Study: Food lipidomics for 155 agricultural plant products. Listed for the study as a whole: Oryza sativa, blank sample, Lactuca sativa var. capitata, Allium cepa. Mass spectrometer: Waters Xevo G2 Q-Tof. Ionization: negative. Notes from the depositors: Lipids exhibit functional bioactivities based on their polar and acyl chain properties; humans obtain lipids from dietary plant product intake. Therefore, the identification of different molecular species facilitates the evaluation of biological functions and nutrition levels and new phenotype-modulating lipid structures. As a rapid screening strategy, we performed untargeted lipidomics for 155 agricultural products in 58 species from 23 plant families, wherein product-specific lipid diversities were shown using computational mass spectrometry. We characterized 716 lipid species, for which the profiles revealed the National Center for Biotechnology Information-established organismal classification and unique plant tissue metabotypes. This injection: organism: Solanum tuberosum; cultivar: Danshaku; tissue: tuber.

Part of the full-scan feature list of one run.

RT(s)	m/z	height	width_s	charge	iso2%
279	841.519	3.0e2	2	-	-
279	187.944	2.8e2	2	-	-
279	138.019	1.9e2	3	-	-
279	146.965	1.4e2	4	-	-
279	159.978	1.7e2	3	-	-
279	883.535	1.1e2	4	-	-
279	812.535	1.4e2	6	-	-
280	101.934	3.4e2	2	-	-
280	137.007	2.3e2	2	-	-
280	842.458	2.3e2	3	-	-
280	171.062	1.5e2	4	-	-
280	219.845	3.0e2	3	-	-
280	882.538	2.8e2	2	-	-
280	106.043	1.4e2	4	-	-
281	573.509	2.7e2	2	-	-
281	691.434	2.6e2	2	-	-
281	878.530	2.2e2	3	-	-
281	142.882	3.9e2	3	-	-
281	299.203	3.2e2	4	-	-
281	714.513	1.1e2	3	-	-
281	231.933	1.0e2	2	-	-
281	320.718	3.7e2	2	-	-
281	219.849	2.6e2	2	-	-
281	153.866	2.6e2	2	-	-
281	888.542	2.5e2	2	-	-
281	946.585	1.4e2	4	-	-
281	324.718	1.2e2	2	-	-
282	672.470	3.4e2	4	-	-
282	829.571	2.6e2	3	-	-
282	792.539	1.6e2	4	-	-
282	882.552	4.9e2	6	-	-
282	821.560	3.2e2	7	-	-
282	898.579	2.8e2	3	-	-
282	823.550	1.8e2	2	-	-
282	322.709	1.8e2	6	-	-
282	944.579	4.8e2	2	-	-
282	159.973	1.8e2	3	-	-
282	124.052	1.2e2	3	-	-
283	821.579	4.8e2	3	-	-
283	829.582	3.4e2	3	-	-
283	800.549	3.3e2	1	-	-
283	870.623	3.0e2	2	-	-
283	827.536	2.6e2	2	-	-
283	840.574	2.8e2	8	1	-
283	804.564	3.5e2	1	-	-
283	945.573	2.2e2	2	-	-
283	803.568	3.2e2	2	-	-
284	121.041	2.2e2	3	-	-
284	849.583	1.7e2	4	-	-
284	827.566	1.8e2	2	-	-
284	168.992	1.3e2	2	-	-
284	109.039	4.4e2	3	-	-
284	322.711	3.5e2	3	-	-
284	833.593	2.0e2	2	-	-
284	123.055	1.1e2	4	-	-
285	197.807	3.0e2	3	-	-
285	823.562	1.8e2	2	-	-
285	816.569	2.5e2	3	-	-
285	318.719	1.7e2	2	-	-
286	826.562	4.6e2	4	-	-
286	829.577	4.1e2	2	-	-
286	827.551	2.0e2	3	-	-
286	792.561	1.6e2	1	-	-
286	299.200	3.0e2	2	-	-
286	822.560	2.0e2	2	-	-
286	673.464	1.1e2	2	-	-
287	221.841	3.1e2	1	-	-
287	144.926	2.7e2	2	-	-
287	144.883	2.8e2	2	-	-
287	758.463	1.9e2	2	-	-
287	142.877	2.0e2	1	-	-
288	843.563	2.2e2	1	-	-
288	844.578	3.2e2	1	-	-
288	243.896	2.1e2	2	-	-
288	795.387	1.0e2	2	-	-
288	871.604	1.2e2	2	-	-
289	814.635	2.7e2	2	-	-
289	882.540	2.1e2	3	-	-
289	850.619	3.4e2	3	-	-
289	877.615	2.1e2	3	-	-
289	974.628	1.8e2	2	-	-
290	856.609	3.5e2	2	-	-
290	860.640	3.1e2	4	-	-
290	697.471	4.5e2	4	-	-
290	861.649	3.8e2	2	-	-
290	146.968	2.2e2	3	-	-
290	199.806	1.5e2	2	-	-
290	691.424	1.2e2	5	-	-
290	819.549	2.5e2	4	-	-
290	816.553	1.8e2	3	-	-
290	669.441	4.7e2	2	1	-
290	200.857	1.6e2	2	-	-
290	698.486	1.4e2	8	-	-
290	106.040	1.1e2	4	-	-
291	219.847	3.8e2	2	-	-
291	817.543	2.3e2	3	-	-
291	826.555	1.9e2	3	-	-
291	795.394	1.1e2	5	-	-
291	802.561	4.7e2	3	-	-
291	826.540	2.6e2	3	-	-
